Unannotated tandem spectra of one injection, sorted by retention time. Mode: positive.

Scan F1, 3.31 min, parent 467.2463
mz,intensity
467.246,999
465.244,44

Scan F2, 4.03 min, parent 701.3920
mz,intensity
701.393,999

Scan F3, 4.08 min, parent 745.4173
mz,intensity
745.417,999
742.400,32

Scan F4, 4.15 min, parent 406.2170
mz,intensity
406.215,999
403.712,89
111.043,81
177.115,65
133.083,62

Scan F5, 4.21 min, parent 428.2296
mz,intensity
428.229,999
425.723,79
144.073,65
177.113,65
425.216,60
426.729,53

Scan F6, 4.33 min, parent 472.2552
mz,intensity
472.254,999
469.750,93
469.249,87
177.111,51
447.731,45

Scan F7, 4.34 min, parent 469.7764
mz,intensity
133.086,999
177.112,837
233.070,553
447.229,368
144.076,345
240.112,270
166.088,267
277.096,261

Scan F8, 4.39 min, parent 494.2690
mz,intensity
494.270,999
491.259,79
144.077,46
133.086,44
491.764,41
492.263,36
177.114,31

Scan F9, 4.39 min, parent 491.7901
mz,intensity
177.113,999
133.088,781
144.076,715
218.099,292
221.133,292

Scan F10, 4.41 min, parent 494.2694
mz,intensity
494.270,999
491.257,104
133.087,62
491.768,60
144.080,52
177.112,45
221.136,41

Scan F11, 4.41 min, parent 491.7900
mz,intensity
166.090,999
144.075,958
133.087,857

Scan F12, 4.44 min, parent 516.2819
mz,intensity
516.280,999
177.111,83
514.275,67
221.140,61
513.777,42
144.074,33
188.106,30
133.085,26

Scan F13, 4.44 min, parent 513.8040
mz,intensity
144.077,999
133.086,997
177.111,818
166.091,547
134.091,311
491.763,265

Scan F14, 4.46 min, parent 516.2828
mz,intensity
516.281,999
513.769,95
133.087,72
513.273,68
177.111,49
166.091,33
287.149,29

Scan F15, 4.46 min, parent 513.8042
mz,intensity
133.087,999
177.113,431
144.076,341
166.089,341
218.101,305

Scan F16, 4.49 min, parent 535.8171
mz,intensity
177.113,999
133.087,889
144.077,771
166.091,527
134.091,337
188.103,284
221.138,251
525.293,203

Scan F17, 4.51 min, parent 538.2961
mz,intensity
538.296,999
177.111,86
133.086,65
535.280,59
535.795,58
218.101,42
166.088,41
144.077,39

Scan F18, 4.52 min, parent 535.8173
mz,intensity
133.087,999
177.113,871
144.076,615

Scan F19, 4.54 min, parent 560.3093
mz,intensity
560.309,999
144.075,64
177.114,52
557.805,47
166.090,33
133.085,28
557.300,22
558.298,17
188.101,16
523.267,15

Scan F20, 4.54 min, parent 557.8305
mz,intensity
133.086,999
144.077,851
177.112,777
166.091,537
188.103,505
221.136,308
240.115,239
155.102,212
535.290,197

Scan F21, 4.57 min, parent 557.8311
mz,intensity
133.087,999
144.077,412
177.112,395
155.098,263
188.105,242

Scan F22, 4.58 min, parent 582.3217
mz,intensity
582.323,999
144.076,59
133.087,52
579.814,42
579.314,35
177.112,30
166.091,25
221.139,22
188.103,22
580.311,18

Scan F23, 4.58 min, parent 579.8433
mz,intensity
133.086,999
144.078,631
177.113,566
166.090,559
188.102,544
221.141,218
210.118,199
199.095,195
131.075,151
435.225,147

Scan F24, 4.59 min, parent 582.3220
mz,intensity
582.320,999
144.077,51
177.114,40
579.815,34
133.086,32
166.088,26
188.104,24
221.140,18
579.315,15
419.215,15

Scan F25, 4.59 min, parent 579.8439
mz,intensity
144.077,999
166.089,581
177.112,534
133.085,389
525.291,304
178.120,257

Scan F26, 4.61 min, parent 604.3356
mz,intensity
604.335,999
166.090,56
144.076,55
177.112,50
133.087,50
601.835,25
602.332,24
601.324,22
221.138,18
321.117,12

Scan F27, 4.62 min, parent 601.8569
mz,intensity
133.086,999
144.077,902
177.113,719
166.090,397
221.137,340
210.114,317
188.103,286
265.166,211
331.168,210
175.095,205

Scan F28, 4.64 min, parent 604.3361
mz,intensity
604.335,999
133.084,86
144.078,58
166.090,56
601.331,41
177.114,27
188.102,26
569.307,18
221.146,16

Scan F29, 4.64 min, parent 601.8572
mz,intensity
133.086,999
166.088,763
177.111,751
144.079,721
188.104,461
221.138,449
102.069,350
175.096,295
117.090,283
124.082,273

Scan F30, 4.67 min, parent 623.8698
mz,intensity
133.087,999
177.113,756
144.077,622
166.090,476
188.102,276
221.138,275
210.115,153
222.146,140
232.128,136
437.237,135

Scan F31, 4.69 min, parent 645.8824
mz,intensity
144.077,999
177.112,963
133.086,930
166.090,659
188.102,474
221.137,366
178.117,186
210.115,170
199.093,155
463.248,130

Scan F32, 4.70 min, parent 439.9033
mz,intensity
437.897,999
439.904,697
277.096,576
144.076,483
133.086,399
207.056,373
233.071,371
251.080,349
138.032,341
218.100,328

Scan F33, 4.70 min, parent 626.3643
mz,intensity
133.087,999
177.112,951
623.341,338
146.094,283
188.104,223
144.078,215
134.089,213

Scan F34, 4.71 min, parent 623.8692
mz,intensity
133.085,999
124.082,698
144.078,521
188.101,512
177.110,468
155.100,421
166.092,418

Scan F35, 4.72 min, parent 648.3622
mz,intensity
648.362,999
133.086,95
177.111,70
144.077,49
645.350,38
188.103,38
166.090,35
221.137,35
523.282,21
265.164,21

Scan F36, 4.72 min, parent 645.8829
mz,intensity
133.086,999
144.077,675
177.112,535
166.088,498
124.080,247
232.131,199
221.140,198
265.164,156
102.068,151
155.094,130

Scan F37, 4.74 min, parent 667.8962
mz,intensity
133.086,999
144.077,756
177.113,549
166.088,412
188.104,402
210.115,220
221.139,167
134.089,107
175.098,99
309.191,95

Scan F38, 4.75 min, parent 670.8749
mz,intensity
670.877,999
144.077,92
177.114,90
133.087,87
166.090,54
667.366,42
667.862,39
210.115,35
211.121,22
668.372,20

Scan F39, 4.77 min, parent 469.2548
mz,intensity
469.254,999
467.248,957
133.085,406
177.112,355
233.070,291
144.078,250
189.043,171
251.078,153
262.122,150
207.055,134

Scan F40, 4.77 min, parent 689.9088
mz,intensity
133.086,999
144.077,874
177.111,702
166.089,559
188.103,400
221.139,168
178.116,153
134.090,112
210.117,106
175.097,102

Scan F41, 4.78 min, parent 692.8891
mz,intensity
692.888,999
166.091,111
144.076,94
133.086,89
188.103,57
177.113,41
689.881,39
221.139,35
331.169,32
167.095,32

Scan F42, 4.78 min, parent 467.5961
mz,intensity
133.086,999
144.077,685
277.096,616
177.112,530
233.071,474
166.090,471
188.104,418
102.068,378
196.084,338
174.072,337

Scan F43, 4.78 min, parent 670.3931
mz,intensity
177.110,999
133.088,762
102.068,736
155.097,433
221.140,270
124.081,266
166.092,263
667.870,263
134.090,259
667.366,249

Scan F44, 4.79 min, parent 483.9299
mz,intensity
483.929,999
482.260,582
481.924,389
177.112,216
233.068,208
144.076,188
133.086,174
277.096,162
161.045,90
419.226,85

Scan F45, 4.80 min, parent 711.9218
mz,intensity
133.087,999
177.113,645
166.090,562
144.077,556
210.116,326
265.168,240
188.104,179
178.111,166
221.139,159
481.265,89

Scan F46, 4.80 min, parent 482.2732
mz,intensity
133.086,999
177.112,978
144.076,942
166.088,543
196.086,530
233.068,493
277.094,477
189.044,392
188.102,325
163.029,315

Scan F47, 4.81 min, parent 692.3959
mz,intensity
692.386,999
133.085,186
177.113,162
175.093,69
689.372,65
144.076,63
166.092,62
146.091,60
102.068,43
124.083,42

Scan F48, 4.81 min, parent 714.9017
mz,intensity
714.903,999
133.087,111
144.076,100
177.113,86
221.138,66
166.089,61
210.118,43
711.898,38
435.224,27
188.101,26

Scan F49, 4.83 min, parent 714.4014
mz,intensity
714.399,999
133.085,236
102.066,105
177.112,99
155.100,85
124.080,71
144.077,70
166.089,60
711.374,43
221.142,40

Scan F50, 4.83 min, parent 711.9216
mz,intensity
133.086,999
177.113,511
144.077,367
146.092,264
221.134,260
210.116,242
166.089,220
124.082,214
102.069,192
188.105,186

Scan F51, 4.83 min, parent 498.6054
mz,intensity
498.604,999
496.600,464
496.934,407
144.076,210
133.087,198
177.111,188
233.070,116
221.138,100
166.090,86
139.034,68

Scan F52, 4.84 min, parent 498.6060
mz,intensity
498.604,999
496.600,453
496.934,441
133.086,400
177.113,363
144.076,361
139.034,166
233.069,143
166.089,136
481.263,104

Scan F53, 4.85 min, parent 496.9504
mz,intensity
133.087,999
144.077,854
177.112,708
188.103,276
189.044,276
233.069,266
166.089,255
482.261,214
161.046,210
251.084,210

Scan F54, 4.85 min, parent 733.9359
mz,intensity
133.086,999
177.112,632
166.089,476
144.076,387
188.103,294
155.100,231
221.135,184
210.113,172
613.337,164
134.090,161

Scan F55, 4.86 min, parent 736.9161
mz,intensity
736.916,999
133.087,295
177.114,213
144.079,130
221.142,112
134.092,85
210.117,82
146.096,74
166.088,70
188.099,68

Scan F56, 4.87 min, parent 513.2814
mz,intensity
513.281,999
511.610,369
511.274,308
133.086,189
144.077,157
177.112,142
166.090,99
188.103,57
240.111,54
233.069,49

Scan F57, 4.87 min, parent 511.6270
mz,intensity
177.112,999
144.077,743
133.086,679
166.090,407
188.102,341
221.140,341
233.068,237
210.117,221
152.061,192
139.032,182

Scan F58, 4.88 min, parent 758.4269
mz,intensity
758.427,999
133.085,146
144.077,146
177.111,143
166.090,92
155.099,66
755.938,61
221.136,52
756.416,49
124.079,46

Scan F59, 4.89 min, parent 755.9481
mz,intensity
133.086,999
177.113,779
144.077,492
166.088,395
210.115,251
188.101,227
232.128,216
124.082,193

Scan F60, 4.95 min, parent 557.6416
mz,intensity
557.641,999
555.301,260
555.638,223
133.086,160
144.077,138
555.968,132
177.111,125
166.090,81
188.103,77
221.137,68

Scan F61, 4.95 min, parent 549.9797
mz,intensity
133.086,999
177.112,573
166.089,378
144.077,351
102.067,304
131.061,251
221.140,203
188.102,173
134.090,116
146.091,113

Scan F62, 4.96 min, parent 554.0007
mz,intensity
133.086,999
177.112,627
144.077,539
166.091,345
188.104,240
102.066,204
221.140,196
210.116,191
233.067,155
146.092,136

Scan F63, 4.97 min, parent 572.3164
mz,intensity
572.317,999
144.077,219
569.975,215
570.311,212
177.112,209
133.087,202
166.089,178
570.643,117
188.103,105
210.116,78

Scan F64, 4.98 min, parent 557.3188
mz,intensity
133.086,999
177.112,897
144.076,555
124.080,369
555.637,358
555.299,237
146.095,228
102.068,219
166.090,219
178.116,186

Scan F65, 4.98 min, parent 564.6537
mz,intensity
133.086,999
177.113,580
144.077,420
166.090,261
102.068,255
124.080,195
188.102,168
221.139,150
155.099,135
196.085,107

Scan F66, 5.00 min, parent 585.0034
mz,intensity
144.077,999
133.087,941
177.112,635
166.089,612
188.103,337
221.138,263
210.115,188
232.128,178
569.315,154
124.080,130

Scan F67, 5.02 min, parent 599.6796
mz,intensity
133.086,999
144.076,866
177.113,739
166.089,453
188.103,353
221.137,294
210.115,241
102.068,221
178.114,180
595.315,164

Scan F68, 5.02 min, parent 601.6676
mz,intensity
601.667,999
144.076,326
133.086,288
177.111,273
166.090,184
599.331,173
599.664,162
188.102,98
232.130,87
146.093,75

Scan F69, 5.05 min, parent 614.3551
mz,intensity
166.090,999
133.086,846
144.076,662
177.112,635
188.103,357
221.137,293
210.115,236
124.079,219
131.069,194
232.125,189

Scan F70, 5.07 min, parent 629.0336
mz,intensity
133.086,999
177.112,858
166.089,803
144.077,638
232.127,396
188.102,350
210.117,331
221.139,321
124.078,289
265.159,231

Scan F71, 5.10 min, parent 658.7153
mz,intensity
144.075,999
133.086,919
166.090,811
188.102,643
177.112,554
210.118,315
232.127,302
221.135,285
331.170,233
391.188,189

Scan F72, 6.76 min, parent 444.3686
mz,intensity
307.263,999
444.369,498
308.265,241
325.272,226
245.227,160
99.045,143
133.101,117
95.086,112
263.237,92
109.101,86

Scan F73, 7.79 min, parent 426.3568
mz,intensity
307.263,999
308.266,261
426.356,244
123.117,67
95.088,54
109.102,39
107.087,36

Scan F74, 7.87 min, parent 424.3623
mz,intensity
322.310,999
307.263,238
323.314,181
308.268,66
324.313,40
109.103,31
121.103,29
265.261,28

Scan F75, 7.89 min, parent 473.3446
mz,intensity
473.344,999
115.964,105
269.146,53
181.060,46

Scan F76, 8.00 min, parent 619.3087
mz,intensity
619.309,999
499.356,87
539.358,45
500.363,34

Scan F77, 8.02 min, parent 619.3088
mz,intensity
619.309,999
499.363,77
500.359,33
142.936,25
617.271,25

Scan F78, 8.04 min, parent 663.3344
mz,intensity
663.335,999
543.387,54
544.398,19
561.395,15

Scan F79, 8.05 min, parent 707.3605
mz,intensity
707.358,999
605.424,43
588.407,33
606.419,24
607.437,24
587.421,23

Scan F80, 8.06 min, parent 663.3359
mz,intensity
663.335,999
543.376,38
561.397,38
177.115,26
563.394,21

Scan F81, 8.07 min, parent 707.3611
mz,intensity
707.361,999
607.428,65
587.420,58
605.416,44
606.428,33

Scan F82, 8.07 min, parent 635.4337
mz,intensity
635.433,999
257.247,67
539.411,35

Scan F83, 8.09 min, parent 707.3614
mz,intensity
707.360,999
587.408,74
607.421,54
606.424,35

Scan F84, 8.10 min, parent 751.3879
mz,intensity
751.387,999
650.453,60
649.450,53

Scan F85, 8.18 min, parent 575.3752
mz,intensity
575.376,999

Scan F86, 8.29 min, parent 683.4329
mz,intensity
683.433,999

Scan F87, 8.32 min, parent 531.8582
mz,intensity
133.087,999
177.113,661
188.107,648
221.135,631
333.183,599
257.248,365
507.268,354
144.077,338
529.371,305

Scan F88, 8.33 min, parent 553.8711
mz,intensity
551.353,999
552.359,347
133.087,54

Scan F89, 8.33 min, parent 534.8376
mz,intensity
534.838,999
333.185,166
177.117,152
144.077,114

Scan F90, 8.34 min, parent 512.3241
mz,intensity
512.323,999
133.087,102
377.213,72
144.075,69
509.319,67
177.114,67
510.326,55
333.193,54
433.248,41
481.255,37

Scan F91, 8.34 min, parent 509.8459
mz,intensity
507.328,999
508.336,439
133.084,242
289.161,201
177.111,200
144.077,153
333.183,114
377.215,114
166.090,97
419.224,94

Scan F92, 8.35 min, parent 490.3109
mz,intensity
490.309,999
144.076,86
166.090,59
333.188,47
289.163,47
487.307,46
188.106,40
481.258,40
133.086,39
421.232,34

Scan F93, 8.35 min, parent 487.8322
mz,intensity
144.077,999
177.112,889
133.086,845
289.162,673
333.189,667
334.180,489
377.211,424
221.143,350
465.273,320

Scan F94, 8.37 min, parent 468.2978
mz,intensity
468.298,999
133.085,105
333.188,103
177.110,93
377.215,74
465.786,56
463.252,49
289.158,47
144.075,46
385.178,42

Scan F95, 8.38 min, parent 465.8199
mz,intensity
463.302,999
464.305,639
177.112,265
133.086,216
377.215,205
333.192,190
144.076,172
199.093,115
131.071,68

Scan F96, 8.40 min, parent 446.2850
mz,intensity
446.283,999
443.336,69
133.085,68
399.270,64
444.332,58
177.111,49
444.775,48
333.186,47

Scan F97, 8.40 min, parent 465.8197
mz,intensity
463.302,999
464.306,436
133.088,95
177.109,60
144.076,53
377.194,45

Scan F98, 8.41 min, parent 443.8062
mz,intensity
283.259,999
133.086,835
377.217,674
437.235,566
333.194,517
177.114,492

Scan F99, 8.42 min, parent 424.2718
mz,intensity
424.269,999
309.278,677
324.325,666
385.179,179
383.182,112
310.286,105

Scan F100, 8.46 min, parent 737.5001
mz,intensity
737.501,999
737.359,5

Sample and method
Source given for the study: Homo sapiens
Acquired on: maXis
Sample: health: no asthma; material: child mattress dust
Study: Mattress Dust
